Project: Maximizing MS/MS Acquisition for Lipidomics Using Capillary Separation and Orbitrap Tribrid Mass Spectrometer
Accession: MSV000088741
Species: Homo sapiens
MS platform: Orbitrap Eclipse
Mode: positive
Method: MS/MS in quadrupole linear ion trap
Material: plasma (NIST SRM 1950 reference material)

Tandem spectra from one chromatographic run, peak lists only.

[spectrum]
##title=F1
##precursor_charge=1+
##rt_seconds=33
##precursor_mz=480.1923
> 149.108  100
> 166.941  27
> 169.003  59
> 223.072  72
> 224.949  53
> 226.976  38
> 240.855  34
> 241.157  23
> 297.086  66
> 298.938  57
> 301.007  37
> 301.374  22
> 302.113  26
> 303.341  29
> 373.038  77
> 398.249  25
> 411.988  26
> 419.971  23

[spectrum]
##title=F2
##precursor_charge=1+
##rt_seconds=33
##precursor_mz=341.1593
> 56.902  18
> 68.999  16
> 73.026  71
> 74.983  32
> 83.026  17
> 91.118  71
> 93.087  16
> 97.027  9
> 101.013  10
> 105.106  53
> 135.082  10
> 162.894  100
> 202.037  34
> 220.003  76
> 236.970  11
> 250.191  10
> 325.135  22
> 326.982  54

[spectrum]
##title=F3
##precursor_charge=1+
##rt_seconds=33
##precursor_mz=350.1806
> 56.956  37
> 70.899  58
> 88.065  31
> 133.134  30
> 143.046  33
> 147.039  100
> 148.027  86
> 150.146  35
> 151.020  41
> 158.887  28
> 171.076  89
> 186.141  26
> 209.126  30
> 229.184  39
> 230.042  36
> 296.890  30
> 304.047  51
> 332.820  27

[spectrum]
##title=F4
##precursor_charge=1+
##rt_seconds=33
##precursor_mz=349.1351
> 56.961  17
> 59.015  8
> 85.080  9
> 91.051  5
> 111.040  6
> 119.131  5
> 120.995  7
> 130.948  9
> 133.024  5
> 146.947  100
> 148.958  17
> 200.959  5
> 213.177  8
> 228.999  72
> 270.830  5
> 289.048  5
> 331.173  12
> 332.714  5

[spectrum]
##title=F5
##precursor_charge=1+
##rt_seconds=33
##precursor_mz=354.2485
> 56.920  15
> 58.969  94
> 85.001  13
> 86.886  100
> 88.121  29
> 99.955  11
> 100.998  18
> 103.052  21
> 106.995  14
> 117.115  12
> 121.111  10
> 144.876  19
> 171.060  12
> 173.051  10
> 211.098  11
> 291.210  15
> 308.058  10
> 337.257  12

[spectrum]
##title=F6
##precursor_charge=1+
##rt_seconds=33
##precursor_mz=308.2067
> 56.910  49
> 58.998  26
> 89.102  11
> 98.874  9
> 101.090  100
> 110.055  9
> 115.063  16
> 117.089  11
> 120.931  16
> 122.076  14
> 142.048  12
> 150.975  13
> 157.120  10
> 166.086  9
> 171.047  11
> 172.875  10
> 213.916  18
> 291.020  18

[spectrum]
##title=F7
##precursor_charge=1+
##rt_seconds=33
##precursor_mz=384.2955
> 58.972  100
> 84.964  20
> 116.972  10
> 118.989  11
> 169.004  9
> 183.940  10
> 194.933  11
> 201.897  12
> 209.259  12
> 235.007  10
> 243.094  8
> 263.041  25
> 321.076  11
> 327.007  9
> 331.247  11
> 352.102  10
> 366.200  21
> 367.288  17

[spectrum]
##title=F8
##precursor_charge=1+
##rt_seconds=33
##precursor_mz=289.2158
> 57.073  15
> 98.982  100
> 111.068  19
> 121.062  34
> 133.088  15
> 135.031  14
> 145.056  14
> 173.163  14
> 200.955  19
> 205.070  19
> 214.945  14
> 219.187  13
> 228.921  28
> 229.249  15
> 231.049  15
> 243.219  28
> 270.981  28
> 271.284  16

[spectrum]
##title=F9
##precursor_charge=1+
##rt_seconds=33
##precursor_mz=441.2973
> 58.920  22
> 70.997  14
> 82.922  14
> 86.007  10
> 99.061  100
> 100.021  60
> 119.155  7
> 127.012  8
> 185.139  10
> 229.054  14
> 254.899  9
> 272.150  18
> 285.197  8
> 338.122  8
> 352.276  11
> 353.031  50
> 361.324  7
> 382.259  7

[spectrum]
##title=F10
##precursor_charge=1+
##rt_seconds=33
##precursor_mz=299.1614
> 54.947  32
> 57.009  69
> 72.962  14
> 81.061  26
> 83.054  37
> 85.056  18
> 95.034  21
> 98.966  20
> 111.105  14
> 199.011  17
> 215.166  16
> 224.995  13
> 226.894  29
> 229.087  25
> 257.022  12
> 280.962  100
> 281.333  80
> 283.034  64

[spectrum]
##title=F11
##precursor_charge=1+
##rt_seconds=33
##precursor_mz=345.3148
> 95.018  6
> 109.004  12
> 120.988  7
> 127.055  6
> 133.095  7
> 145.068  7
> 159.025  7
> 163.029  5
> 177.099  9
> 181.040  9
> 184.944  5
> 204.006  33
> 214.994  6
> 221.993  100
> 261.119  7
> 273.083  7
> 273.868  9
> 327.187  17

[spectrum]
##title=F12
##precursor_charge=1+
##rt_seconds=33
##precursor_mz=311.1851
> 56.988  5
> 72.946  15
> 91.108  19
> 221.030  76
> 224.995  35
> 227.020  8
> 238.977  100

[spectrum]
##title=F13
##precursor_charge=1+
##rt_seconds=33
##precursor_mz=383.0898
> 56.951  11
> 94.923  11
> 109.058  14
> 126.039  23
> 147.128  15
> 148.914  12
> 155.004  13
> 176.960  11
> 178.939  9
> 215.125  10
> 215.873  11
> 242.000  49
> 260.058  16
> 281.157  9
> 321.883  9
> 327.035  39
> 365.023  28
> 383.090  100

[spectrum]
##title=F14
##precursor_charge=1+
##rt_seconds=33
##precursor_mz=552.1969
> 149.041  27
> 166.997  19
> 221.103  83
> 222.069  32
> 223.037  65
> 224.925  70
> 226.067  22
> 227.027  30
> 239.107  100
> 240.111  49
> 241.090  93
> 295.077  38
> 297.198  42
> 299.154  32
> 299.945  16
> 301.005  28
> 354.955  25
> 371.172  49

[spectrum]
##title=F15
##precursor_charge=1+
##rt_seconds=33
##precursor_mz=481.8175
> 65.023  15
> 133.862  9
> 338.907  10
> 367.945  10
> 388.190  14
> 389.733  39
> 402.128  13
> 408.078  100
> 410.224  16
> 413.717  17
> 423.446  11
> 425.171  9
> 425.723  92
> 434.811  11
> 436.211  14
> 463.556  35
> 463.914  31
> 464.289  33

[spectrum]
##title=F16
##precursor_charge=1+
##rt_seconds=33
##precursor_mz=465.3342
> 72.905  19
> 74.062  21
> 74.956  13
> 91.046  25
> 149.054  17
> 171.050  19
> 227.052  22
> 314.185  13
> 332.827  13
> 360.105  18
> 361.058  100
> 361.853  74
> 362.238  80
> 362.775  20
> 394.329  19
> 430.094  15
> 431.110  20
> 432.192  49

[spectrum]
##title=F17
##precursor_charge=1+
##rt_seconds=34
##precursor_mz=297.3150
> 55.002  20
> 57.021  20
> 68.974  9
> 71.042  8
> 72.995  30
> 75.007  7
> 80.995  7
> 83.009  8
> 91.067  24
> 93.107  7
> 97.087  7
> 111.143  7
> 225.055  32
> 226.044  27
> 227.034  100
> 228.934  15
> 280.986  9
> 282.997  13

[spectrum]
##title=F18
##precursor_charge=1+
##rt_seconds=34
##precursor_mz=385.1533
> 70.984  18
> 72.977  26
> 91.055  17
> 101.104  32
> 111.017  54
> 128.990  100
> 147.076  82
> 167.038  14
> 223.007  12
> 225.005  15
> 226.096  21
> 226.892  15
> 227.848  17
> 228.916  11
> 285.103  14
> 301.931  11
> 355.059  41
> 371.195  11

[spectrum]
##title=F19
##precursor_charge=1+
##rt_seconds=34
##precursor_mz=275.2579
> 56.986  100
> 80.969  37
> 85.091  50
> 93.004  34
> 95.106  66
> 106.974  43
> 108.957  81
> 149.030  37
> 163.093  57
> 173.002  34
> 177.071  41
> 187.102  81
> 201.102  39
> 215.112  51
> 217.007  37
> 231.116  44
> 243.113  31
> 257.194  75

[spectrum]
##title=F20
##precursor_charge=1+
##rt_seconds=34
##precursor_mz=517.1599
> 72.937  22
> 91.021  29
> 148.922  18
> 213.239  11
> 221.147  76
> 224.985  100
> 226.998  8
> 237.903  6
> 239.001  97
> 284.933  29
> 294.826  10
> 295.152  7
> 355.020  21
> 384.124  6
> 400.020  9
> 415.262  13
> 444.460  8
> 495.317  12

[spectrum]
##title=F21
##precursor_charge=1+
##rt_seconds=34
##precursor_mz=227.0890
> 54.995  100
> 72.971  20
> 83.021  53
> 209.054  7

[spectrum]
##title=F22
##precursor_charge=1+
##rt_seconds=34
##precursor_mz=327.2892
> 57.066  11
> 71.008  5
> 85.006  8
> 95.047  8
> 99.001  100
> 112.947  6
> 122.894  4
> 152.109  9
> 153.091  20
> 170.954  7
> 175.017  18
> 228.027  6
> 229.145  6
> 233.022  39
> 251.077  15
> 291.052  4

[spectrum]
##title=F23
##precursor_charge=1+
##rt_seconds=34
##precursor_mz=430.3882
> 72.912  54
> 91.017  21
> 91.970  33
> 98.936  100
> 139.062  24
> 149.133  34
> 166.856  16
> 167.184  16
> 167.968  22
> 194.959  19
> 205.100  23
> 325.895  22
> 340.978  32
> 359.033  34
> 359.901  54
> 360.229  63
> 401.798  17
> 413.404  19

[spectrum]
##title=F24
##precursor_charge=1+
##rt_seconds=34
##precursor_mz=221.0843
> 54.913  17
> 59.088  17
> 73.033  50
> 73.980  21
> 75.003  15
> 85.973  15
> 88.037  17
> 90.982  22
> 91.970  31
> 93.035  30
> 99.986  31
> 148.862  31
> 150.060  100
> 156.822  15
> 167.942  16
> 178.216  18
> 180.159  14
> 209.940  20

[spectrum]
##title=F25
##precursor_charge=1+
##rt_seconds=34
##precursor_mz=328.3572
> 56.950  10
> 71.051  5
> 72.930  5
> 90.985  10
> 98.997  7
> 111.053  5
> 170.946  4
> 221.090  77
> 225.008  28
> 233.837  6
> 238.293  9
> 238.974  100

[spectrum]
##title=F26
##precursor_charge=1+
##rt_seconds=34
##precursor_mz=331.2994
> 72.936  11
> 97.096  6
> 99.003  100
> 107.974  36
> 117.054  5
> 121.115  6
> 129.103  5
> 149.025  14
> 175.006  7
> 177.164  9
> 203.154  5
> 223.926  7
> 224.873  5
> 228.789  25
> 249.066  6
> 271.035  11
> 285.115  8
> 313.059  9

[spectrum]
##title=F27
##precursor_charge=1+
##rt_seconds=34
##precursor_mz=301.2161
> 54.942  23
> 57.947  24
> 85.008  20
> 95.052  19
> 109.128  30
> 112.967  20
> 121.006  26
> 133.023  24
> 161.020  19
> 179.012  16
> 209.097  19
> 215.067  17
> 215.999  35
> 241.979  100
> 255.103  25
> 282.824  31
> 283.195  22
> 284.979  28

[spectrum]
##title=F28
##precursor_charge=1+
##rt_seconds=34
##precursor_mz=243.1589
> 54.960  100
> 79.078  18
> 80.881  32
> 99.082  18
> 105.025  27
> 113.122  58
> 123.139  27
> 135.042  17
> 145.138  36
> 147.087  18
> 159.041  23
> 160.956  34
> 165.050  18
> 172.996  38
> 197.078  24
> 200.875  21
> 201.895  18
> 224.996  23

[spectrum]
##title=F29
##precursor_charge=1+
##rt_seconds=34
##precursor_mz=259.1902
> 54.941  32
> 71.035  6
> 80.965  8
> 99.099  9
> 102.012  10
> 108.960  6
> 113.011  100
> 130.061  15
> 137.126  7
> 154.163  5
> 201.096  9
> 202.178  10
> 241.886  10
> 242.859  4

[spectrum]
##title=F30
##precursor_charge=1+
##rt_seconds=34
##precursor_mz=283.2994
> 54.920  17
> 55.890  5
> 88.030  51
> 89.050  21
> 142.089  100
> 143.002  89

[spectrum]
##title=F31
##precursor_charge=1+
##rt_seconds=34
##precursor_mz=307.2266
> 56.952  6
> 58.971  6
> 69.032  7
> 87.923  4
> 94.986  9
> 98.974  9
> 109.121  10
> 121.009  100
> 123.107  7
> 149.104  12
> 191.143  6
> 203.206  5
> 213.063  28
> 229.156  5
> 243.059  5
> 261.125  7
> 288.954  6
> 289.349  7

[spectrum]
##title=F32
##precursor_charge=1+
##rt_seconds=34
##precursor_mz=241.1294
> 54.937  74
> 56.963  100
> 68.942  89
> 70.996  45
> 81.020  42
> 83.039  61
> 85.043  30
> 90.966  30
> 93.103  44
> 97.087  46
> 104.912  44
> 111.022  51
> 121.106  45
> 123.135  41
> 125.130  38
> 185.104  51
> 195.183  30
> 222.987  97

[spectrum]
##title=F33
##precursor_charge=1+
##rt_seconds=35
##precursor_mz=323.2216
> 56.970  14
> 58.917  14
> 71.066  17
> 81.063  24
> 98.969  100
> 109.095  16
> 120.970  29
> 130.117  28
> 133.117  32
> 134.934  17
> 149.099  27
> 161.083  15
> 173.083  20
> 176.064  16
> 185.108  15
> 212.975  31
> 227.169  16
> 262.975  15

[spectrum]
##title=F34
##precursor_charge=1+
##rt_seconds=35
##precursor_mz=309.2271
> 56.995  26
> 58.937  56
> 85.083  5
> 96.060  6
> 97.100  6
> 101.008  100
> 122.084  8
> 180.959  6
> 225.096  6
> 252.042  6
> 265.199  10

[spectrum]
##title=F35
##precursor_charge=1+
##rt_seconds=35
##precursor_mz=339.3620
> 54.906  21
> 57.022  100
> 69.001  70
> 71.019  44
> 81.052  37
> 85.074  38
> 86.954  20
> 94.993  26
> 97.075  37
> 111.051  42
> 121.022  19
> 122.961  28
> 127.004  20
> 165.001  21
> 187.190  22
> 235.119  29
> 257.049  18
> 293.291  22

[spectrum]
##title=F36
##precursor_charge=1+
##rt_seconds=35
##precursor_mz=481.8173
> 352.800  18
> 359.290  14
> 365.267  16
> 376.930  19
> 406.463  14
> 408.794  100
> 415.826  17
> 426.510  28
> 427.001  39
> 437.102  18
> 438.010  17
> 444.702  20
> 447.093  17
> 454.864  29
> 464.841  28
> 465.410  16
> 467.677  16
> 468.425  15

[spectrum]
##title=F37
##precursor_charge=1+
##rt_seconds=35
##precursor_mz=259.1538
> 54.988  38
> 83.007  35
> 95.132  44
> 101.072  47
> 109.045  35
> 111.033  72
> 121.119  31
> 128.976  70
> 139.058  36
> 146.988  37
> 148.935  31
> 156.922  34
> 158.962  78
> 185.058  34
> 213.037  100
> 214.754  52
> 215.095  71
> 241.113  43

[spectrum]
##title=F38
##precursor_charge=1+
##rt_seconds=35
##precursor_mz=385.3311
> 73.045  17
> 91.111  14
> 99.025  11
> 149.026  23
> 166.974  16
> 221.079  38
> 225.039  100
> 227.043  17
> 239.152  46
> 281.039  5
> 295.039  15
> 299.088  26

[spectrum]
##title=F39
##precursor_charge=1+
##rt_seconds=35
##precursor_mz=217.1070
> 76.991  16
> 95.093  100
> 105.004  16
> 140.981  34

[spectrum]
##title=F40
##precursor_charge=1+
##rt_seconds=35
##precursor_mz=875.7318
> 82.938  9
> 90.998  7
> 119.902  6
> 124.957  6
> 229.910  11
> 348.957  5
> 353.890  9
> 427.799  6
> 449.361  100
> 449.898  10
> 550.092  6
> 609.422  8
> 677.236  6
> 688.533  5
> 697.830  5
> 747.909  7
> 829.631  5
> 845.805  5

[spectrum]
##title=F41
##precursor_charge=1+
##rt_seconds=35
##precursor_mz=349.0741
> 56.918  21
> 58.955  7
> 96.959  6
> 99.067  7
> 99.976  11
> 135.038  7
> 140.934  10
> 147.071  100
> 148.942  22
> 149.993  6
> 186.897  7
> 228.738  24
> 229.051  28
> 277.193  12
> 287.195  6
> 316.808  7
> 321.288  12
> 331.211  16

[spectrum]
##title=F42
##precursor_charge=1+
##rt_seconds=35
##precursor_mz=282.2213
> 56.936  98
> 68.983  25
> 73.065  55
> 85.052  26
> 89.027  29
> 90.998  43
> 94.982  23
> 109.109  39
> 150.883  26
> 194.240  33
> 200.189  27
> 221.828  31
> 237.062  32
> 240.295  26
> 246.234  30
> 263.987  25
> 266.118  92
> 267.925  100

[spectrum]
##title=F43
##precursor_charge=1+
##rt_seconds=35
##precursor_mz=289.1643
> 54.909  23
> 56.926  61
> 81.026  27
> 95.063  32
> 99.036  100
> 107.007  31
> 108.966  35
> 121.103  42
> 147.115  32
> 149.089  29
> 160.888  24
> 163.002  34
> 221.054  21
> 224.986  27
> 227.017  33
> 228.993  52
> 270.795  26
> 271.161  37

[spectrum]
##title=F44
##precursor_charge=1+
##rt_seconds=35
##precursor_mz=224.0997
> 54.959  16
> 72.986  28
> 73.984  19
> 74.992  13
> 75.953  15
> 91.067  23
> 92.120  30
> 92.947  22
> 97.051  10
> 100.080  18
> 123.898  9
> 148.183  10
> 149.049  50
> 149.935  100
> 156.901  18
> 164.095  10
> 191.982  9
> 210.035  18

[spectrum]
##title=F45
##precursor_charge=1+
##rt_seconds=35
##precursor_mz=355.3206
> 56.967  4
> 72.968  58
> 90.997  55
> 113.033  4
> 268.955  12
> 284.991  100

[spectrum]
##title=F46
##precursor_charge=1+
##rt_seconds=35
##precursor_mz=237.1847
> 56.943  29
> 58.982  25
> 73.081  7
> 87.004  21
> 91.122  10
> 97.013  8
> 105.093  8
> 109.051  11
> 120.944  15
> 122.060  100
> 122.997  10
> 151.065  8
> 164.034  66
> 178.130  11
> 182.117  42
> 192.039  31
> 196.194  11
> 221.135  25

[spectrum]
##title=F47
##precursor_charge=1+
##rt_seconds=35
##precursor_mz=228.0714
> 54.970  100
> 55.960  49
> 57.051  15
> 59.909  18
> 70.994  4
> 72.928  21
> 74.014  8
> 81.066  8
> 83.008  42
> 84.002  23
> 86.874  5
> 87.977  11
> 95.062  11
> 99.992  6
> 109.077  6
> 185.936  4
> 200.102  9
> 209.994  7

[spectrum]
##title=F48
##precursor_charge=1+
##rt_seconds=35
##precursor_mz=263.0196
> 57.007  51
> 81.108  61
> 94.977  83
> 109.104  48
> 123.108  78
> 132.878  42
> 145.052  46
> 147.114  42
> 157.071  38
> 161.097  47
> 162.973  100
> 174.933  39
> 195.066  40
> 206.997  69
> 216.911  81
> 217.998  52
> 219.032  55
> 245.100  47

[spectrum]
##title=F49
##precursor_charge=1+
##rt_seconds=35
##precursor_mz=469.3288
> 85.959  50
> 142.106  56
> 192.068  39
> 210.158  82
> 213.954  62
> 228.238  50
> 243.858  59
> 253.206  40
> 268.823  57
> 301.329  49
> 326.001  51
> 336.047  40
> 337.180  100
> 339.405  65
> 342.228  42
> 410.039  86
> 450.809  58
> 451.671  52

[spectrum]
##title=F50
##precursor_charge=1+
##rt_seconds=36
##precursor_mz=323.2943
> 58.949  65
> 70.974  54
> 81.108  49
> 83.027  80
> 99.047  90
> 109.092  72
> 120.923  100
> 123.031  55
> 127.994  63
> 130.103  48
> 133.085  62
> 143.184  51
> 160.906  68
> 165.087  52
> 212.906  87
> 241.087  47
> 287.170  68
> 305.238  47

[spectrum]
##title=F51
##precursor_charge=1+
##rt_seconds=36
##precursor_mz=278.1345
> 56.902  38
> 59.962  76
> 68.988  15
> 81.036  13
> 84.043  12
> 94.924  12
> 123.061  13
> 135.010  16
> 160.170  16
> 172.087  21
> 178.186  15
> 180.099  17
> 219.102  19
> 220.141  15
> 222.154  14
> 225.124  14
> 236.083  100
> 260.043  18

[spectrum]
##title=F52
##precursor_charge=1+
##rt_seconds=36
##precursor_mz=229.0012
> 54.993  12
> 69.041  34
> 69.954  14
> 88.027  11
> 88.973  16
> 97.135  15
> 100.008  100
> 100.997  80
> 108.009  27
> 109.007  12
> 113.958  12
> 115.068  20
> 115.870  11
> 123.143  12
> 147.970  21
> 184.057  10
> 202.165  16
> 211.915  12

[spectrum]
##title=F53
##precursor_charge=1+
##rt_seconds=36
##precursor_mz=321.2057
> 57.022  6
> 70.964  6
> 81.078  12
> 98.979  100
> 106.993  7
> 109.132  10
> 110.979  12
> 121.040  22
> 123.093  11
> 149.058  7
> 172.943  7
> 177.126  7
> 207.135  7
> 224.995  7
> 226.943  8
> 275.110  6
> 284.717  7
> 293.076  8

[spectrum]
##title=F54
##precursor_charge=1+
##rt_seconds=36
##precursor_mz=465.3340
> 81.010  24
> 135.115  19
> 179.058  30
> 223.080  85
> 225.199  16
> 233.155  21
> 238.190  23
> 267.048  20
> 302.189  16
> 345.266  16
> 350.234  18
> 360.936  54
> 361.985  29
> 363.001  100
> 393.285  29
> 432.792  21
> 433.310  26
> 456.067  19

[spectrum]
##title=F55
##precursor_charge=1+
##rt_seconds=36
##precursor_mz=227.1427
> 54.941  100
> 72.950  18
> 83.057  46

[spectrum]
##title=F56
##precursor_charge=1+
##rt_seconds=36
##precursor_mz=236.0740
> 55.944  9
> 56.963  54
> 58.035  24
> 58.950  8
> 77.068  8
> 95.059  71
> 104.039  19
> 105.028  19
> 124.168  8
> 133.149  8
> 140.865  59
> 159.061  11
> 171.159  7
> 176.087  7
> 178.950  17
> 180.058  56
> 218.118  9
> 219.013  100

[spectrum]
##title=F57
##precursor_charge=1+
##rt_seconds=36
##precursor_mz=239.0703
> 57.010  11
> 58.944  4
> 68.900  4
> 73.020  23
> 81.011  4
> 84.973  4
> 89.015  11
> 91.073  34
> 95.076  5
> 105.067  12
> 109.045  5
> 123.152  9
> 133.014  8
> 162.969  6
> 179.208  4
> 210.856  4
> 221.070  56
> 239.071  100

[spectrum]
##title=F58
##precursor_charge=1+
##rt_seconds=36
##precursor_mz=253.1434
> 57.019  62
> 59.026  15
> 68.971  17
> 80.974  24
> 83.041  22
> 84.980  14
> 95.042  29
> 96.994  17
> 98.936  100
> 119.025  18
> 123.029  22
> 137.072  13
> 141.105  82
> 150.978  25
> 179.179  37
> 197.162  91
> 224.945  13
> 235.044  13

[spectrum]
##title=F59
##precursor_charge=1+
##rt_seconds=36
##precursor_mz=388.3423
> 56.969  14
> 71.029  21
> 72.927  14
> 91.001  12
> 101.010  28
> 111.058  77
> 129.110  100
> 146.965  56
> 148.945  12
> 168.056  9
> 226.153  14
> 227.124  14
> 228.050  14
> 241.298  9
> 242.041  10
> 284.960  10
> 298.947  8
> 301.930  13

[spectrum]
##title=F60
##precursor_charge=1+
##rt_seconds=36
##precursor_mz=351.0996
> 58.974  29
> 71.081  10
> 80.930  7
> 101.020  85
> 123.158  7
> 172.942  9
> 187.167  9
> 189.827  8
> 197.022  15
> 210.178  17
> 214.941  7
> 228.043  100
> 251.093  11
> 259.154  7
> 278.219  7
> 291.296  10
> 332.716  20
> 333.338  14

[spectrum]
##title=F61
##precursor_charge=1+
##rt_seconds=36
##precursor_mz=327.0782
> 72.937  8
> 91.068  9
> 98.967  21
> 152.992  5
> 221.098  80
> 225.021  44
> 228.105  5
> 234.042  4
> 239.056  100
> 286.236  4

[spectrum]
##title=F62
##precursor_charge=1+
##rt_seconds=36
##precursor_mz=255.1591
> 54.927  60
> 56.939  100
> 70.939  33
> 83.052  61
> 85.059  54
> 95.002  51
> 99.103  32
> 109.113  40
> 111.096  39
> 114.125  38
> 121.058  29
> 133.178  34
> 135.165  35
> 142.020  61
> 149.005  47
> 159.006  39
> 195.184  27
> 237.142  50

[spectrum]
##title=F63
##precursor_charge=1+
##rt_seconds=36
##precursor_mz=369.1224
> 71.010  18
> 73.033  75
> 74.025  22
> 91.046  73
> 92.082  18
> 101.062  41
> 111.094  61
> 112.044  24
> 129.090  98
> 130.091  25
> 147.070  27
> 149.025  26
> 150.836  18
> 168.046  18
> 285.075  34
> 286.032  100
> 302.004  27
> 356.007  48

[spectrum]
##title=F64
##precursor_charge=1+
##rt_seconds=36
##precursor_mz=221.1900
> 72.967  100
> 74.934  4
> 91.001  99
> 95.026  9
> 161.086  4
> 179.118  4

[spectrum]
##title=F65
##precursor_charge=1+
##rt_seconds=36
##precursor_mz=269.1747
> 54.980  28
> 56.983  7
> 80.998  6
> 99.063  100

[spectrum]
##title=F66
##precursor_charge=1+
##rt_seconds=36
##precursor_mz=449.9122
> 91.093  21
> 99.011  100
> 209.161  25
> 210.777  16
> 211.084  33
> 251.049  12
> 310.846  11
> 320.981  21
> 321.306  15
> 322.780  15
> 347.818  12
> 355.077  50
> 358.886  11
> 364.099  23
> 390.217  12
> 414.849  20
> 424.177  13
> 432.498  22

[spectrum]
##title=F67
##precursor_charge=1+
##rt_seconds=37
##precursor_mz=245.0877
> 54.936  46
> 68.945  20
> 83.031  52
> 84.092  36
> 86.077  26
> 99.056  47
> 111.102  18
> 119.039  19
> 144.980  39
> 160.977  71
> 162.934  100
> 177.047  25
> 179.115  31
> 189.069  28
> 204.046  56
> 217.066  91
> 222.046  54
> 227.177  22

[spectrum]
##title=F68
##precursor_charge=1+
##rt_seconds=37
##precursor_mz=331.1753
> 71.060  5
> 73.038  6
> 91.028  10
> 92.036  4
> 98.971  100
> 107.911  21
> 116.977  6
> 133.105  4
> 177.063  4
> 228.966  33
> 241.121  6
> 271.014  27
> 313.209  6

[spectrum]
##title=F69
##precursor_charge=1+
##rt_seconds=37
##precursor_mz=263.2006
> 56.994  62
> 81.080  84
> 82.957  58
> 95.051  100
> 109.019  54
> 121.151  44
> 123.036  43
> 131.130  44
> 144.903  84
> 147.043  72
> 161.152  57
> 162.799  64
> 163.113  55
> 175.105  83
> 207.199  49
> 216.994  83
> 221.046  42
> 244.929  44

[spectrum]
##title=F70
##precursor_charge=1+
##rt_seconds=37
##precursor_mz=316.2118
> 54.981  70
> 56.934  90
> 70.991  42
> 81.068  47
> 91.038  45
> 91.861  45
> 121.094  34
> 139.081  43
> 140.138  66
> 149.042  41
> 150.087  41
> 159.042  38
> 203.005  46
> 204.191  43
> 216.068  67
> 227.068  84
> 227.864  42
> 260.080  100

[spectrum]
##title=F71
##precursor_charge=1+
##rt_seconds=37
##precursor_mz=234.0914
> 44.925  12
> 54.923  12
> 56.947  9
> 68.924  6
> 71.009  13
> 82.980  8
> 84.953  5
> 89.062  10
> 101.106  11
> 111.097  61
> 129.048  10
> 147.063  5
> 155.090  53
> 173.056  79
> 175.914  4
> 199.080  10
> 217.091  100

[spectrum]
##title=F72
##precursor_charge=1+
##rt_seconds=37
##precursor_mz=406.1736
> 134.985  42
> 178.867  26
> 218.791  24
> 222.918  48
> 224.110  29
> 226.963  100
> 227.968  69
> 228.857  56
> 241.190  59
> 265.105  23
> 297.049  79
> 299.144  91
> 299.917  28
> 302.972  39
> 317.155  34
> 353.408  31
> 361.030  34
> 388.130  32

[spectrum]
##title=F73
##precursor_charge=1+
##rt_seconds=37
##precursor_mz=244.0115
> 54.935  76
> 73.040  23
> 83.037  100
> 84.931  10
> 112.052  9
> 129.937  4
> 132.001  5
> 157.968  6
> 159.907  25
> 180.173  4
> 198.161  5
> 215.971  14
> 226.157  9
> 234.018  4

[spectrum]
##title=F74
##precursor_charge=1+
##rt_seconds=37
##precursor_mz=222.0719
> 72.962  100
> 73.923  59
> 74.980  4
> 87.014  5
> 90.978  92
> 92.983  6
> 95.105  6
> 204.114  48
> 208.070  5
